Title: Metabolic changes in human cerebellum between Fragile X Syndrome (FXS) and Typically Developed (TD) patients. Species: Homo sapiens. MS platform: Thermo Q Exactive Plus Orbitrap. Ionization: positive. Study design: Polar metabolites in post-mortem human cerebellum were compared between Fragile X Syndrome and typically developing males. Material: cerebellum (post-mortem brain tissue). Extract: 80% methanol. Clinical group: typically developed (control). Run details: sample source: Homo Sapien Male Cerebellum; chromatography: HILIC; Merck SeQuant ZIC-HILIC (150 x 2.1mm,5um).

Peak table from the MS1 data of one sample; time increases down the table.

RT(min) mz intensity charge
7.29 112.095 4.4e4 -
7.29 95.086 3.5e4 -
7.29 136.112 3.3e4 -
7.29 281.064 3.1e4 -
7.29 285.181 3.0e4 -
7.29 820.912 2.5e4 -
7.32 485.275 7.0e4 -
7.32 199.624 4.9e4 -
7.32 160.901 4.7e4 -
7.32 245.126 3.6e4 -
7.32 315.203 3.6e4 -
7.32 125.108 3.3e4 -
7.32 537.277 3.3e4 -
7.32 275.160 2.9e4 -
7.34 144.927 6.9e4 -
7.34 247.165 5.3e4 -
7.34 122.077 5.3e4 -
7.34 233.059 3.7e4 -
7.37 198.017 1.3e5 -
7.37 279.119 7.3e4 -
7.37 206.067 2.6e4 -
7.39 457.269 1.3e5 -
7.39 105.074 5.1e4 -
7.39 163.075 4.1e4 -
7.39 239.106 3.8e4 -
7.39 482.758 3.3e4 -
7.39 859.931 2.2e4 -
7.41 290.171 2.5e5 -
7.41 268.163 1.4e5 -
7.41 218.973 1.0e5 -
7.41 414.190 8.7e4 -
7.41 174.087 6.5e4 -
7.41 375.224 5.1e4 -
7.41 173.021 5.0e4 -
7.41 220.969 4.8e4 -
7.41 261.995 4.7e4 -
7.41 334.161 4.0e4 -
7.41 334.172 3.8e4 -
7.41 241.180 3.7e4 -
7.41 419.097 3.1e4 -
7.41 400.255 3.0e4 -
7.41 171.100 2.9e4 -
7.41 305.128 2.5e4 -
7.41 150.091 2.5e4 -
7.41 125.082 2.3e4 -
7.44 269.040 1.5e5 -
7.44 260.000 9.6e4 -
7.44 98.985 7.1e4 -
7.44 168.077 5.7e4 -
7.44 160.060 5.4e4 -
7.44 255.073 5.4e4 -
7.44 122.086 4.7e4 -
7.44 285.013 3.6e4 -
7.44 170.129 2.1e4 -
7.46 292.116 1.2e5 -
7.46 122.027 7.1e4 -
7.46 147.113 4.5e4 -
7.46 334.140 4.5e4 -
7.46 398.265 3.7e4 -
7.46 273.156 3.7e4 -
7.46 159.157 2.8e4 -
7.46 380.112 2.6e4 -
7.49 166.086 3.5e5 -
7.49 182.104 2.5e5 -
7.49 189.123 2.3e5 -
7.49 132.077 2.3e5 -
7.49 708.486 2.0e5 1
7.49 488.358 2.0e5 1
7.49 284.197 1.9e5 -
7.49 339.264 1.9e5 1
7.49 259.092 1.8e5 -
7.49 665.466 1.8e5 -
7.49 150.058 1.7e5 -
7.49 186.197 1.7e5 -
7.49 187.108 1.6e5 -
7.49 117.074 1.4e5 -
7.49 168.069 1.3e5 -
7.49 212.087 1.1e5 -
7.49 752.514 1.0e5 -
7.49 391.284 9.0e4 -
7.49 533.388 8.4e4 -
7.49 708.512 8.0e4 1
7.49 74.099 6.7e4 -
7.49 139.050 6.6e4 -
7.49 156.150 6.3e4 -
7.49 140.126 6.1e4 -
7.49 877.155 6.0e4 -
7.49 284.331 5.8e4 -
7.49 531.407 5.7e4 -
7.49 136.062 5.6e4 -
7.49 420.332 4.8e4 -
7.49 117.139 4.1e4 -
7.49 760.219 3.5e4 -
7.49 288.167 3.4e4 -
7.49 126.092 3.2e4 -
7.49 428.261 3.0e4 -
7.49 308.279 2.9e4 -
7.49 150.027 2.6e4 -
7.49 117.066 2.4e4 -
7.49 89.073 2.4e4 -
7.49 153.091 2.3e4 -
7.51 265.085 3.3e5 1
7.51 87.092 1.8e5 -
7.51 666.132 1.5e5 1
7.51 381.150 6.4e4 -
7.51 113.071 5.9e4 -
7.51 406.132 5.8e4 -
7.51 760.883 5.7e4 -
7.51 300.166 4.8e4 -
7.51 252.144 3.7e4 -
7.51 370.172 2.6e4 -
7.54 147.076 2.7e5 -
7.54 174.957 1.5e5 -
7.54 215.983 1.3e5 -
7.54 348.070 9.8e4 -
7.54 217.979 8.8e4 -
7.54 218.102 8.3e4 -
7.54 403.132 6.7e4 -
7.54 299.171 6.1e4 -
7.54 176.953 4.9e4 -
7.54 80.948 4.6e4 -
7.54 344.182 4.2e4 -
7.54 169.058 3.3e4 -
7.54 230.175 3.2e4 -
7.54 96.922 3.0e4 -
7.56 270.120 2.9e5 1
7.56 213.094 8.6e4 -
7.56 221.042 8.5e4 -
7.56 274.983 8.3e4 -
7.56 416.250 6.8e4 -
7.56 429.208 6.1e4 -
7.56 203.053 5.4e4 -
7.56 256.139 4.4e4 -
7.56 129.055 4.4e4 -
7.56 356.017 4.0e4 -
7.56 261.090 3.8e4 -
7.56 384.150 3.2e4 -
7.56 358.013 3.0e4 -
7.56 574.094 3.0e4 -
7.56 334.938 2.8e4 -
7.56 332.941 2.7e4 -
7.56 103.087 2.7e4 -
7.56 137.025 2.4e4 -
7.58 190.082 3.1e5 -
7.58 101.071 1.0e5 -
7.58 228.144 6.0e4 -
7.58 150.113 4.7e4 -
7.58 422.106 4.6e4 -
7.58 358.233 4.3e4 -
7.58 175.955 4.1e4 -
7.58 202.108 3.6e4 -
7.58 109.102 3.5e4 -
7.58 322.107 2.6e4 -
7.61 257.153 2.1e5 -
7.61 279.101 1.8e5 -
7.61 173.056 9.0e4 -
7.61 304.096 8.1e4 -
7.61 761.384 4.3e4 -
7.61 375.198 3.9e4 -
7.61 276.979 3.7e4 -
7.61 610.183 3.4e4 -
7.61 180.102 2.6e4 -
7.61 210.097 2.6e4 -
7.61 207.035 2.5e4 -
7.63 233.063 3.3e5 1
7.63 331.209 2.2e5 1
7.63 212.085 1.2e5 -
7.63 192.087 7.0e4 -
7.63 216.981 5.9e4 -
7.63 330.166 4.4e4 -
7.63 231.134 3.9e4 -
7.63 208.064 3.7e4 -
7.63 140.082 3.0e4 -
7.63 219.976 2.7e4 -
7.63 113.104 2.7e4 -
7.63 285.181 2.7e4 -
7.63 320.124 2.4e4 -
7.66 337.160 1.8e5 -
7.66 248.113 1.6e5 -
7.66 176.128 8.3e4 -
7.66 74.095 7.1e4 -
7.66 261.108 6.4e4 -
7.66 306.166 5.1e4 -
7.66 212.109 4.8e4 -
7.66 88.073 4.4e4 -
7.66 314.269 4.3e4 -
7.66 145.061 4.1e4 -
7.66 231.098 4.0e4 -
7.66 291.119 3.8e4 -
7.66 160.181 3.2e4 -
7.66 114.105 3.1e4 -
7.68 230.186 6.7e4 -
7.68 286.115 4.3e4 -
7.71 314.085 1.4e5 -
7.71 260.161 9.6e4 -
7.71 386.240 8.8e4 -
7.71 249.037 5.6e4 -
7.71 280.033 5.0e4 -
7.71 217.082 4.7e4 -
7.73 255.145 3.0e5 1
